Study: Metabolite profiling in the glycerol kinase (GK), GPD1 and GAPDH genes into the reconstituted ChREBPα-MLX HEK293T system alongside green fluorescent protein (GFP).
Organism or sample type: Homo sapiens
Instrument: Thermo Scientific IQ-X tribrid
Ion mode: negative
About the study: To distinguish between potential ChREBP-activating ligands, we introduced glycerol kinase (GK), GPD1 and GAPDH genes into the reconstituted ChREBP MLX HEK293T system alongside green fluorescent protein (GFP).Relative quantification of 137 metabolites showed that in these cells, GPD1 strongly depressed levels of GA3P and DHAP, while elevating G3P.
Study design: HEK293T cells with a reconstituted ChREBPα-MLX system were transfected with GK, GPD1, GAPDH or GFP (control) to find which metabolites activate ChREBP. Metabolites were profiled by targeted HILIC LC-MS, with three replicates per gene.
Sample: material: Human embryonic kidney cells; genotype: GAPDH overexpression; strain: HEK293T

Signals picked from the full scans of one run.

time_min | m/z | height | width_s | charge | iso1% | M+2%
1.48 | 157.123 | 4.3e7 | 4 | 1 | 10 | -
1.48 | 213.149 | 1.1e6 | 6 | 1 | 12 | -
1.48 | 173.118 | 9.8e5 | 6 | 1 | 11 | -
1.48 | 89.024 | 9.4e5 | 16 | 1 | 3 | -
1.48 | 116.959 | 8.6e5 | 4 | - | - | -
1.48 | 234.077 | 7.2e5 | 4 | - | - | -
1.48 | 248.973 | 6.7e5 | 4 | - | - | -
1.48 | 273.098 | 5.1e5 | 4 | - | - | -
1.48 | 229.144 | 4.6e5 | 4 | - | - | -
1.48 | 100.986 | 4.2e5 | 4 | - | - | -
1.48 | 257.939 | 4.0e5 | 4 | - | - | -
1.48 | 76.970 | 3.7e5 | 15 | - | - | -
1.48 | 190.087 | 3.6e5 | 6 | - | - | -
1.48 | 177.092 | 3.5e5 | 6 | - | - | -
1.48 | 255.233 | 3.0e5 | 4 | 1 | 20 | -
1.48 | 215.129 | 3.0e5 | 4 | - | - | -
1.48 | 138.941 | 2.8e5 | 4 | - | - | -
1.48 | 116.928 | 2.8e5 | 4 | - | - | -
1.48 | 227.165 | 2.5e5 | 4 | - | - | -
1.48 | 255.160 | 2.1e5 | 4 | - | - | -
1.48 | 134.047 | 2.0e5 | 6 | - | - | -
1.50 | 200.093 | 4.9e5 | 6 | - | - | -
1.50 | 156.103 | 2.9e5 | 7 | - | - | -
1.50 | 243.124 | 2.4e5 | 12 | - | - | -
1.53 | 143.108 | 1.1e7 | 6 | 1 | 9 | -
1.53 | 115.040 | 1.9e6 | 6 | 1 | 5 | -
1.53 | 215.165 | 3.4e5 | 9 | 1 | 13 | -
1.53 | 211.097 | 2.6e5 | 10 | 1 | 11 | -
1.55 | 229.108 | 6.9e5 | 7 | 1 | 10 | -
1.55 | 201.113 | 2.2e5 | 13 | 1 | 10 | -
1.58 | 112.986 | 1.8e6 | 9 | 1 | 2 | -
1.58 | 285.126 | 4.2e5 | 7 | 1 | 17 | -
1.58 | 159.102 | 4.2e5 | 10 | - | - | -
1.58 | 172.991 | 3.1e5 | 6 | - | - | -
1.58 | 764.522 | 2.1e5 | 6 | 1 | 45 | -
1.58 | 218.049 | 2.1e5 | 7 | - | - | -
1.60 | 215.092 | 1.2e6 | 6 | 1 | 11 | -
1.60 | 145.087 | 5.5e5 | 7 | 1 | 9 | -
1.60 | 159.066 | 4.5e5 | 7 | - | - | -
1.60 | 524.299 | 4.0e5 | 7 | 1 | 31 | -
1.60 | 185.118 | 4.0e5 | 10 | 1 | 14 | -
1.60 | 241.108 | 3.6e5 | 18 | 1 | 13 | -
1.60 | 259.119 | 3.0e5 | 16 | 1 | 16 | -
1.60 | 101.061 | 2.9e5 | 7 | - | - | -
1.60 | 257.103 | 2.9e5 | 13 | 1 | 13 | -
1.60 | 255.124 | 2.6e5 | 13 | 1 | 12 | -
1.60 | 239.092 | 2.4e5 | 15 | - | - | -
1.60 | 714.507 | 2.2e5 | 6 | - | - | -
1.60 | 255.087 | 2.1e5 | 19 | 1 | 16 | -
1.63 | 129.055 | 5.8e7 | 6 | 1 | 0 | 1
1.63 | 130.059 | 4.1e6 | 6 | 1 | 2 | -
1.63 | 87.009 | 2.4e6 | 6 | - | - | -
1.63 | 599.319 | 1.2e6 | 6 | 1 | 29 | -
1.63 | 185.082 | 1.1e6 | 6 | 1 | 9 | -
1.63 | 597.304 | 1.1e6 | 6 | 1 | 33 | -
1.63 | 112.052 | 6.5e5 | 43 | 1 | 4 | -
1.63 | 227.092 | 4.0e5 | 18 | 1 | 13 | -
1.63 | 522.283 | 3.5e5 | 6 | 1 | 23 | -
1.63 | 289.129 | 3.0e5 | 10 | 1 | 13 | 30
1.63 | 85.066 | 2.9e5 | 6 | - | - | -
1.63 | 134.894 | 2.7e5 | 13 | - | - | -
1.63 | 619.288 | 2.6e5 | 6 | 1 | 36 | -
1.63 | 97.066 | 2.5e5 | 7 | - | - | -
1.63 | 213.113 | 2.2e5 | 9 | - | - | -
1.63 | 242.176 | 2.1e5 | 4 | - | - | -
1.65 | 171.103 | 1.2e6 | 10 | 1 | 9 | -
1.65 | 571.288 | 3.0e5 | 7 | 1 | 30 | -
1.65 | 183.066 | 2.1e5 | 18 | - | - | -
1.68 | 241.144 | 5.4e5 | 10 | 1 | 13 | -
1.68 | 199.097 | 5.0e5 | 7 | 1 | 10 | -
1.68 | 187.134 | 4.9e5 | 10 | 1 | 10 | -
1.68 | 331.142 | 2.8e5 | 7 | 2 | 28 | -
1.70 | 115.076 | 3.3e6 | 6 | 1 | 6 | -
1.70 | 201.077 | 8.8e5 | 7 | 1 | 9 | -
1.70 | 846.585 | 3.3e5 | 7 | 1 | 51 | -
1.70 | 187.097 | 2.5e5 | 16 | 1 | 10 | -
1.70 | 189.113 | 2.3e5 | 7 | - | - | -
1.70 | 183.102 | 2.1e5 | 12 | - | - | -
1.73 | 131.071 | 2.9e6 | 7 | 1 | 6 | -
1.73 | 114.936 | 2.4e6 | 7 | 1 | 2 | 46
1.73 | 130.931 | 1.6e6 | 7 | 1 | 2 | 46
1.73 | 203.869 | 5.8e5 | 7 | - | - | -
1.73 | 820.570 | 5.6e5 | 9 | 1 | 45 | 13
1.73 | 205.867 | 5.3e5 | 7 | - | - | -
1.73 | 214.833 | 4.4e5 | 9 | - | - | -
1.73 | 212.835 | 3.9e5 | 9 | - | - | -
1.73 | 818.555 | 3.5e5 | 9 | 1 | 47 | -
1.73 | 132.868 | 2.2e5 | 19 | - | - | -
1.73 | 169.834 | 2.0e5 | 12 | - | - | -
1.75 | 202.108 | 1.3e7 | 6 | 1 | 10 | 1
1.75 | 236.093 | 6.4e6 | 7 | 1 | 12 | 1
1.75 | 792.539 | 6.3e5 | 9 | 1 | 46 | 16
1.75 | 165.056 | 3.7e5 | 10 | 1 | 8 | -
1.77 | 157.051 | 1.0e6 | 7 | 1 | 7 | -
1.77 | 116.043 | 7.6e5 | 6 | 1 | 11 | -
1.77 | 123.902 | 6.2e5 | 15 | - | - | -
1.77 | 157.087 | 4.7e5 | 13 | 1 | 8 | -
1.77 | 135.045 | 3.6e5 | 7 | 1 | 8 | -
1.77 | 195.033 | 3.6e5 | 7 | - | - | -
1.77 | 125.900 | 3.1e5 | 15 | - | - | -
1.77 | 115.043 | 2.6e5 | 4 | - | - | -
1.80 | 127.076 | 5.7e5 | 7 | 1 | 6 | -
1.80 | 231.087 | 2.7e5 | 22 | 1 | 9 | -
1.80 | 169.087 | 2.3e5 | 15 | 1 | 11 | -
1.82 | 353.049 | 6.3e6 | 7 | 1 | 22 | 4
1.82 | 173.118 | 9.9e5 | 9 | 1 | 9 | -
1.82 | 227.129 | 2.7e5 | 6 | 1 | 13 | -
1.82 | 271.119 | 2.4e5 | 7 | 1 | 16 | -
1.85 | 97.066 | 2.5e6 | 9 | 1 | 6 | -
1.85 | 245.103 | 7.2e5 | 12 | 1 | 10 | -
1.85 | 139.076 | 4.7e5 | 6 | 1 | 8 | -
1.85 | 199.061 | 3.7e5 | 9 | 1 | 10 | -
1.85 | 371.059 | 3.2e5 | 6 | 1 | 21 | -
1.85 | 171.066 | 2.6e5 | 10 | 1 | 8 | -
1.87 | 173.045 | 1.9e6 | 6 | 1 | 7 | -
1.87 | 159.066 | 1.3e6 | 6 | 1 | 8 | -
1.87 | 101.024 | 1.2e6 | 6 | 1 | 4 | -
1.87 | 114.056 | 2.3e5 | 13 | - | - | -
1.87 | 201.113 | 2.2e5 | 9 | - | - | -
1.90 | 220.065 | 2.6e6 | 7 | 1 | 7 | 4
1.90 | 478.294 | 6.3e5 | 7 | 1 | 25 | -
1.90 | 125.061 | 5.4e5 | 9 | 1 | 7 | -
1.90 | 192.066 | 4.4e5 | 6 | 1 | 11 | -
1.90 | 169.051 | 4.3e5 | 7 | 1 | 9 | -
1.90 | 126.002 | 4.2e5 | 9 | - | - | -
1.90 | 436.283 | 3.0e5 | 7 | 1 | 24 | -
1.92 | 241.119 | 4.1e5 | 7 | 1 | 12 | -
1.95 | 190.054 | 1.8e7 | 6 | 1 | 7 | 4
1.95 | 117.056 | 1.1e7 | 6 | 1 | 5 | 1
1.95 | 188.093 | 8.2e6 | 6 | 1 | 8 | -
1.95 | 194.013 | 2.1e6 | 10 | 1 | 5 | 5
1.95 | 101.061 | 2.0e6 | 7 | 1 | 5 | -
1.95 | 148.044 | 1.1e6 | 6 | 1 | 4 | 4
1.95 | 142.051 | 1.1e6 | 7 | 1 | 5 | 2
1.95 | 203.092 | 6.5e5 | 9 | 1 | 9 | -
1.95 | 213.077 | 5.3e5 | 7 | 1 | 12 | -
1.95 | 452.278 | 4.9e5 | 6 | 1 | 26 | -
1.95 | 243.104 | 3.0e5 | 6 | - | - | -
1.95 | 71.050 | 2.8e5 | 6 | - | - | -
1.95 | 273.134 | 2.4e5 | 34 | - | - | -
1.97 | 121.029 | 7.2e6 | 7 | 1 | 8 | -
1.97 | 143.071 | 9.2e5 | 15 | 1 | 7 | -
2.00 | 209.045 | 5.7e5 | 6 | 1 | 10 | -
2.02 | 178.051 | 9.9e5 | 6 | 1 | 9 | -
2.02 | 174.023 | 7.5e5 | 10 | 1 | 6 | -
2.02 | 159.103 | 3.9e5 | 9 | 1 | 7 | -
2.02 | 130.033 | 2.7e5 | 10 | - | - | -
2.02 | 158.082 | 2.3e5 | 7 | 1 | 8 | -
2.02 | 584.355 | 2.3e5 | 7 | 1 | 29 | -
2.02 | 112.040 | 2.2e5 | 12 | - | - | -
2.05 | 582.341 | 1.0e6 | 6 | 1 | 31 | -
2.05 | 435.251 | 4.8e5 | 7 | 1 | 23 | -
2.05 | 172.061 | 4.4e5 | 7 | 1 | 7 | -
2.05 | 175.061 | 3.6e5 | 9 | 1 | 7 | -
2.05 | 128.072 | 3.0e5 | 7 | - | - | -
2.07 | 111.082 | 2.0e5 | 6 | - | - | -
2.10 | 129.056 | 2.0e6 | 10 | 1 | 6 | 1
2.10 | 556.325 | 1.3e6 | 6 | 1 | 29 | 6
2.10 | 188.056 | 7.6e5 | 12 | 1 | 7 | -
2.10 | 409.236 | 6.0e5 | 6 | 1 | 21 | -
2.10 | 146.028 | 4.9e5 | 7 | - | - | -
2.10 | 235.119 | 2.3e5 | 9 | 1 | 11 | -
2.10 | 144.067 | 2.0e5 | 12 | 1 | 6 | -
2.12 | 145.051 | 1.3e6 | 6 | 1 | 6 | -
2.12 | 87.009 | 8.1e5 | 7 | 1 | 3 | -
2.12 | 176.039 | 5.5e5 | 7 | 1 | 6 | 4
2.12 | 217.108 | 5.1e5 | 11 | 1 | 11 | -
2.12 | 127.040 | 4.4e5 | 9 | 1 | 7 | 3
2.12 | 554.309 | 3.2e5 | 6 | 1 | 28 | -
2.12 | 542.346 | 2.5e5 | 6 | 1 | 27 | -
2.12 | 128.035 | 2.4e5 | 21 | 1 | 5 | -
2.12 | 185.082 | 2.1e5 | 8 | - | - | -
2.15 | 87.045 | 1.3e6 | 8 | 1 | 4 | -
2.15 | 275.104 | 3.8e5 | 6 | 1 | 13 | -
2.15 | 143.035 | 3.3e5 | 6 | - | - | -
2.17 | 136.991 | 6.9e5 | 8 | - | - | -
2.17 | 528.294 | 2.2e5 | 6 | - | - | -
2.20 | 178.027 | 7.2e5 | 6 | - | - | -
2.20 | 357.061 | 7.1e5 | 6 | - | - | -
2.20 | 100.040 | 2.7e5 | 8 | - | - | -
2.22 | 103.040 | 2.0e6 | 6 | - | - | -
2.22 | 192.033 | 3.5e5 | 5 | - | - | -
2.22 | 143.071 | 3.3e5 | 6 | - | - | -
2.27 | 252.088 | 3.7e5 | 8 | 1 | 10 | -
2.33 | 110.976 | 2.0e6 | 6 | - | - | -
2.40 | 110.976 | 2.3e6 | 13 | 1 | 1 | 4
2.48 | 103.040 | 1.0e6 | 14 | - | - | -
2.54 | 145.050 | 4.5e5 | 8 | 1 | 6 | -
2.54 | 121.041 | 4.0e5 | 9 | 1 | 6 | -
2.56 | 134.047 | 4.9e5 | 20 | 1 | 5 | -
2.59 | 94.981 | 1.1e6 | 70 | - | - | -
2.59 | 115.040 | 1.1e6 | 14 | 1 | 5 | 1
2.64 | 143.071 | 2.1e5 | 19 | 1 | 7 | -
2.69 | 129.019 | 5.7e6 | 8 | 1 | 6 | 1
2.69 | 85.029 | 1.8e6 | 8 | 1 | 5 | -
2.79 | 166.018 | 1.3e6 | 12 | 1 | 4 | 4
2.79 | 130.051 | 1.1e6 | 14 | 1 | 5 | 1
2.79 | 88.040 | 7.3e5 | 9 | - | - | -
2.79 | 160.061 | 6.9e5 | 23 | 1 | 6 | 1
2.79 | 115.004 | 4.0e5 | 8 | 1 | 4 | -
2.79 | 252.088 | 3.3e5 | 20 | 1 | 11 | 1
2.85 | 218.103 | 7.3e6 | 14 | 1 | 9 | 1
2.85 | 168.066 | 1.7e6 | 9 | 1 | 8 | -
2.85 | 89.024 | 1.0e6 | 8 | - | - | -
2.87 | 88.040 | 1.1e6 | 8 | 1 | 3 | -
2.87 | 281.099 | 5.6e5 | 11 | 1 | 9 | 2
2.87 | 173.045 | 3.2e5 | 14 | 1 | 6 | -
2.90 | 190.072 | 1.0e6 | 12 | 1 | 7 | 1
2.90 | 126.905 | 9.8e5 | 9 | - | - | -
3.18 | 89.024 | 2.4e7 | 18 | 1 | 3 | -
3.59 | 186.045 | 1.8e6 | 51 | 1 | 6 | 26
3.59 | 293.033 | 5.1e5 | 6 | 1 | 8 | -
3.59 | 212.007 | 2.1e5 | 6 | 2 | 19 | -
3.62 | 89.024 | 5.5e7 | 23 | - | - | -
3.62 | 187.042 | 7.0e6 | 51 | 1 | 7 | -
3.64 | 181.050 | 2.5e5 | 48 | - | - | -
3.74 | 90.028 | 2.2e6 | 13 | - | - | -
3.76 | 89.027 | 1.1e6 | 16 | 1 | 7 | 48
3.76 | 89.028 | 2.9e5 | 16 | - | - | -
3.81 | 89.024 | 5.9e7 | 15 | 1 | 0 | 1
3.81 | 90.028 | 2.5e6 | 9 | 1 | 1 | 1
3.81 | 221.012 | 1.3e6 | 26 | - | - | -
3.81 | 87.009 | 2.9e5 | 34 | - | - | -
3.89 | 103.040 | 2.2e6 | 4 | 1 | 4 | -
3.89 | 160.061 | 1.2e6 | 6 | 1 | 8 | -
3.89 | 73.029 | 3.9e5 | 4 | - | - | -
3.91 | 119.035 | 4.1e5 | 7 | 1 | 4 | -
3.91 | 199.037 | 3.2e5 | 6 | - | - | -
3.91 | 152.002 | 2.4e5 | 6 | - | - | -
3.93 | 146.046 | 6.6e6 | 6 | 1 | 5 | 1
3.93 | 102.056 | 3.5e5 | 6 | 1 | 4 | -
3.96 | 90.028 | 5.5e5 | 23 | - | - | -
3.96 | 217.083 | 2.3e5 | 8 | 1 | 10 | -
3.98 | 94.980 | 3.8e5 | 6 | - | - | -
3.98 | 326.124 | 3.1e5 | 8 | 1 | 17 | 2
4.01 | 112.052 | 2.6e5 | 11 | 1 | 4 | -
4.06 | 292.140 | 2.6e5 | 8 | 1 | 15 | 2
4.09 | 124.991 | 1.6e6 | 8 | 1 | 2 | 4
4.16 | 237.091 | 7.0e6 | 31 | 1 | 8 | 4
4.16 | 475.190 | 4.2e5 | 10 | 1 | 19 | 8
4.24 | 128.035 | 7.2e7 | 9 | 1 | 0 | 1
4.24 | 129.039 | 4.3e6 | 9 | 1 | 2 | 1
4.24 | 94.981 | 9.7e5 | 46 | - | - | -
4.24 | 89.027 | 3.6e5 | 7 | 1 | 5 | 12
4.24 | 144.030 | 3.3e5 | 9 | 1 | 6 | -
4.24 | 126.020 | 2.9e5 | 9 | - | - | -
4.24 | 112.986 | 2.9e5 | 24 | - | - | -
4.24 | 76.970 | 2.8e5 | 9 | - | - | -
4.24 | 82.030 | 2.2e5 | 6 | - | - | -
4.26 | 90.028 | 6.4e5 | 15 | 1 | 7 | -
4.26 | 176.056 | 2.6e5 | 7 | 1 | 4 | -
4.26 | 226.083 | 2.2e5 | 7 | 1 | 10 | -
4.34 | 322.114 | 2.5e5 | 7 | 1 | 12 | 2
4.36 | 455.181 | 7.0e5 | 10 | 1 | 18 | 4
4.38 | 217.083 | 3.5e6 | 9 | 1 | 9 | 1
4.43 | 146.046 | 1.4e7 | 10 | 1 | 0 | 1
4.43 | 89.024 | 7.0e6 | 25 | - | - | -
4.43 | 74.025 | 9.6e5 | 10 | 1 | 2 | -
4.43 | 116.035 | 9.4e5 | 10 | 1 | 4 | -
4.43 | 147.049 | 7.4e5 | 10 | 1 | 12 | -
4.43 | 98.025 | 3.8e5 | 10 | 1 | 4 | -
4.43 | 104.035 | 3.3e5 | 10 | 1 | 3 | -
4.51 | 164.071 | 1.2e7 | 9 | 1 | 10 | -
4.51 | 147.045 | 6.6e5 | 9 | - | - | -
4.53 | 80.917 | 6.6e5 | 12 | - | - | -
4.53 | 78.919 | 6.2e5 | 10 | - | - | -
4.53 | 192.033 | 3.7e5 | 9 | 1 | 5 | 4
4.56 | 187.072 | 4.0e5 | 7 | 1 | 8 | 10
4.61 | 297.009 | 2.0e5 | 18 | 1 | 11 | 99
4.71 | 203.067 | 2.8e5 | 9 | 1 | 7 | -
4.81 | 94.981 | 6.8e5 | 9 | - | - | -
4.86 | 89.024 | 4.4e6 | 12 | - | - | -
4.89 | 116.035 | 4.7e5 | 23 | 1 | 4 | -
4.97 | 89.024 | 3.8e6 | 11 | - | - | -
5.02 | 130.087 | 1.2e7 | 9 | 1 | 0 | -
5.02 | 131.091 | 8.4e5 | 9 | 1 | 2 | 1
5.02 | 121.050 | 3.0e5 | 9 | 1 | 3 | -
5.04 | 151.026 | 2.3e6 | 11 | 1 | 5 | -
5.09 | 116.072 | 2.2e5 | 9 | 1 | 5 | -
5.19 | 94.981 | 4.5e5 | 12 | - | - | -
5.22 | 192.033 | 1.1e6 | 15 | 1 | 6 | 4
5.27 | 130.087 | 9.9e6 | 11 | 1 | 7 | -
5.40 | 187.072 | 2.5e6 | 12 | 1 | 8 | -
5.40 | 185.057 | 5.3e5 | 11 | 1 | 7 | 4
5.42 | 148.044 | 1.5e6 | 12 | 1 | 5 | 4
5.42 | 218.103 | 2.2e5 | 30 | 1 | 9 | 2
5.45 | 256.059 | 7.7e5 | 15 | 1 | 8 | 31
5.50 | 310.096 | 2.7e5 | 9 | 1 | 12 | 5
5.52 | 203.067 | 4.5e6 | 12 | 1 | 7 | 1
5.52 | 173.057 | 1.5e6 | 11 | 1 | 6 | 1
5.52 | 239.044 | 2.3e5 | 9 | 1 | 8 | 35
5.60 | 243.062 | 1.4e6 | 8 | 1 | 9 | 1
5.60 | 203.082 | 1.0e6 | 9 | 1 | 11 | -
5.60 | 157.025 | 3.3e5 | 21 | - | - | -
5.60 | 113.036 | 2.1e5 | 20 | 1 | 4 | -
5.62 | 89.024 | 7.0e6 | 41 | - | - | -
5.62 | 96.970 | 2.1e6 | 26 | - | - | -
5.62 | 208.934 | 1.2e6 | 49 | - | - | -
5.62 | 98.967 | 7.8e5 | 6 | - | - | -
5.62 | 210.931 | 4.9e5 | 34 | - | - | -
5.62 | 278.124 | 3.2e5 | 9 | 1 | 13 | -
5.62 | 135.030 | 2.7e5 | 20 | 1 | 4 | 15
5.62 | 186.113 | 2.4e5 | 38 | 1 | 10 | -
5.62 | 116.072 | 2.1e5 | 9 | 1 | 4 | -
5.68 | 155.046 | 6.1e5 | 11 | 1 | 6 | -
5.73 | 256.094 | 6.9e5 | 9 | 1 | 11 | 1
5.75 | 215.067 | 2.0e5 | 9 | 1 | 9 | -
5.78 | 192.033 | 1.5e6 | 19 | 1 | 6 | 4
5.83 | 146.082 | 3.1e5 | 9 | 1 | 6 | -
5.88 | 233.078 | 7.1e5 | 9 | 1 | 9 | 1
5.88 | 255.035 | 6.5e5 | 16 | 1 | 3 | 2
5.91 | 187.038 | 2.8e6 | 11 | 1 | 5 | 34
5.91 | 152.996 | 1.1e6 | 11 | 1 | 3 | 1
5.94 | 89.025 | 3.9e6 | 6 | - | - | -
5.94 | 173.057 | 1.2e6 | 8 | 1 | 6 | 1
5.94 | 333.012 | 2.7e5 | 14 | 1 | 12 | 4
5.94 | 155.046 | 2.1e5 | 8 | 1 | 6 | -
5.96 | 392.167 | 5.0e5 | 9 | 1 | 16 | 3
5.96 | 175.072 | 2.2e5 | 9 | 1 | 7 | -
5.99 | 116.072 | 3.1e6 | 11 | 1 | 5 | -
6.01 | 180.033 | 9.6e5 | 9 | 1 | 5 | 3
6.04 | 236.060 | 7.1e5 | 8 | 1 | 8 | 4
6.04 | 206.067 | 4.5e5 | 9 | 1 | 7 | -
6.04 | 105.019 | 2.4e5 | 12 | 1 | 4 | -
6.06 | 98.967 | 7.0e5 | 46 | - | - | -
6.06 | 242.078 | 5.5e5 | 6 | 1 | 9 | -
6.09 | 114.056 | 5.2e6 | 5 | 1 | 1 | 2
6.09 | 360.087 | 2.7e5 | 7 | 1 | 13 | -
6.11 | 102.020 | 4.2e5 | 6 | - | - | -
6.11 | 87.009 | 2.3e5 | 4 | - | - | -
6.14 | 114.056 | 2.3e7 | 7 | 1 | 0 | -
6.14 | 149.045 | 1.8e6 | 7 | 1 | 6 | 1
6.14 | 115.059 | 1.3e6 | 7 | 1 | 3 | -
6.14 | 146.046 | 4.4e5 | 13 | - | - | -
6.14 | 132.868 | 4.1e5 | 12 | - | - | -
6.14 | 142.051 | 4.1e5 | 10 | 1 | 6 | -
6.14 | 89.026 | 3.8e5 | 13 | - | - | -
6.14 | 245.114 | 2.3e5 | 7 | 1 | 12 | -
6.16 | 232.065 | 5.1e5 | 10 | 1 | 10 | 4
6.16 | 101.024 | 4.3e5 | 7 | 1 | 5 | -
6.16 | 134.895 | 3.3e5 | 13 | - | - | -
6.16 | 134.865 | 3.2e5 | 12 | - | - | -
6.16 | 131.035 | 3.0e5 | 12 | - | - | -
6.16 | 212.023 | 2.1e5 | 7 | - | - | -
6.18 | 154.087 | 1.8e6 | 10 | 1 | 8 | -
6.18 | 275.070 | 8.2e5 | 6 | 1 | 9 | 9
6.18 | 110.097 | 2.5e5 | 10 | 1 | 8 | -
6.21 | 215.032 | 3.8e7 | 10 | 1 | 7 | 34
6.21 | 89.024 | 1.8e7 | 13 | 1 | 3 | 1
6.21 | 179.056 | 6.3e6 | 9 | 1 | 6 | 1
6.21 | 96.970 | 5.9e6 | 12 | 1 | 1 | 39
6.21 | 367.105 | 1.7e6 | 7 | 1 | 13 | 3
6.21 | 112.986 | 1.5e6 | 13 | 1 | 2 | -
6.21 | 161.045 | 7.6e5 | 10 | 1 | 7 | -
6.21 | 102.020 | 5.9e5 | 13 | - | - | -
6.21 | 143.035 | 5.6e5 | 13 | 1 | 8 | -
6.21 | 113.024 | 5.1e5 | 12 | 1 | 5 | -
6.21 | 245.043 | 4.8e5 | 7 | - | - | -
6.21 | 366.109 | 4.6e5 | 7 | - | - | -
6.21 | 218.103 | 4.6e5 | 10 | - | - | -
6.21 | 119.035 | 3.7e5 | 12 | 1 | 3 | 9
6.21 | 87.009 | 3.6e5 | 10 | 1 | 4 | 2
6.21 | 71.014 | 3.3e5 | 10 | 1 | 4 | -
6.21 | 103.999 | 2.5e5 | 7 | - | - | -
6.21 | 162.982 | 2.3e5 | 18 | - | - | -
6.21 | 125.001 | 2.2e5 | 7 | - | - | -
6.23 | 128.035 | 3.8e6 | 13 | 1 | 6 | 1
6.23 | 323.079 | 2.4e6 | 6 | 1 | 12 | 3
6.23 | 157.037 | 2.0e6 | 7 | 1 | 4 | 2
6.23 | 322.082 | 6.7e5 | 6 | - | - | -
6.23 | 222.044 | 5.5e5 | 6 | 1 | 6 | 4
6.23 | 108.902 | 2.8e5 | 13 | - | - | -
6.23 | 118.992 | 2.1e5 | 18 | - | - | -
6.26 | 135.030 | 3.1e7 | 7 | 1 | 4 | 1
6.26 | 75.009 | 1.9e6 | 6 | 1 | 2 | -
6.26 | 117.019 | 7.7e5 | 7 | 1 | 6 | -
6.26 | 279.053 | 4.9e5 | 6 | - | - | -
6.33 | 111.020 | 5.8e5 | 6 | 1 | 4 | -
6.33 | 287.052 | 5.5e5 | 6 | 1 | 9 | -
6.41 | 348.087 | 3.3e5 | 6 | - | - | -
6.43 | 245.043 | 4.0e7 | 6 | 1 | 6 | 1
6.43 | 165.040 | 3.0e7 | 6 | 1 | 5 | 1
6.43 | 89.024 | 2.1e7 | 6 | 1 | 3 | 1
6.43 | 96.970 | 7.1e6 | 6 | 1 | 1 | 39
6.43 | 167.021 | 4.2e6 | 5 | 1 | 4 | -
6.43 | 316.097 | 3.7e6 | 5 | - | - | -
6.43 | 211.001 | 2.5e6 | 5 | 1 | 6 | -
6.43 | 149.045 | 1.6e6 | 5 | - | - | -
6.43 | 168.078 | 1.0e6 | 6 | - | - | -
6.43 | 140.072 | 8.2e5 | 6 | - | - | -
6.43 | 190.072 | 7.8e5 | 6 | 1 | 8 | 5
6.43 | 179.056 | 7.7e5 | 6 | 1 | 5 | -
6.43 | 147.030 | 7.6e5 | 6 | - | - | -
6.43 | 252.055 | 6.3e5 | 6 | - | - | -
6.43 | 75.009 | 6.1e5 | 6 | - | - | -
6.43 | 360.087 | 6.1e5 | 5 | - | - | -
6.43 | 305.045 | 6.0e5 | 6 | 1 | 7 | -
6.43 | 172.098 | 5.6e5 | 6 | 1 | 9 | -
6.43 | 216.088 | 4.9e5 | 6 | 1 | 10 | -
6.43 | 233.078 | 4.6e5 | 5 | - | - | -
